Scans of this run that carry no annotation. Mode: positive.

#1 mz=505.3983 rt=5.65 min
505.3961 (999), 59.0623 (582), 445.3578 (57), 444.9859 (54), 470.3665 (27), 165.0939 (21)

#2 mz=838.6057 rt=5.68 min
780.5532 (999), 838.6013 (171), 184.0733 (142), 578.5104 (61), 753.5366 (36)

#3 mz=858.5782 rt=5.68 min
858.5797 (999), 776.5228 (227), 427.2525 (77), 798.5100 (51), 288.2721 (30), 727.6670 (24), 717.4506 (24), 59.0637 (23), 184.0731 (20), 219.1700 (20), 74.0974 (15), 841.4930 (13), 581.5468 (11), 579.5065 (11), 238.0859 (7)

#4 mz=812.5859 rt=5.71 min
754.5340 (999), 184.0740 (125), 219.1738 (40)

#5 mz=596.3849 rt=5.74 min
596.3875 (999), 439.2040 (341), 551.3286 (319), 495.2684 (217), 551.3533 (104), 383.1517 (89), 327.0780 (74), 495.2525 (72), 105.1107 (65), 104.1097 (53), 495.2972 (41), 594.4974 (30), 383.1329 (24)

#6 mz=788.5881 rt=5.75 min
730.5363 (999), 788.5924 (177), 184.0730 (159)

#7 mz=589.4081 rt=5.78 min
589.4141 (999), 533.3465 (223), 59.0624 (149), 572.4189 (139), 572.4446 (107), 195.0350 (46), 165.0957 (32), 554.4006 (30), 554.0684 (30), 526.4236 (29), 177.1674 (17)

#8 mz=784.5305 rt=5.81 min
184.0736 (999), 219.1749 (942), 185.0811 (136), 186.0799 (104), 699.2682 (64), 203.1430 (50), 165.0893 (43)

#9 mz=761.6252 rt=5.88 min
703.5737 (999), 184.0729 (268), 761.6169 (126)

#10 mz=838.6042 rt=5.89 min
780.5533 (999), 838.6059 (150), 184.0733 (114)

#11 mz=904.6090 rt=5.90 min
627.5350 (999), 887.5634 (138), 341.3056 (49)

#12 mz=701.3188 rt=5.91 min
184.0745 (999), 683.5309 (124), 86.0980 (44)

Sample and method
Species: Homo sapiens
Time: baseline
Treatment: before aromatase inhibitor therapy
Method: positive mode
Clinical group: no significant arthralgia, stayed on therapy
Material: serum
Dataset: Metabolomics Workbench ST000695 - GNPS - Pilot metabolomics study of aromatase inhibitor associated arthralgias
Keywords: Metabolomics Workbench, ST000695, MS analysis
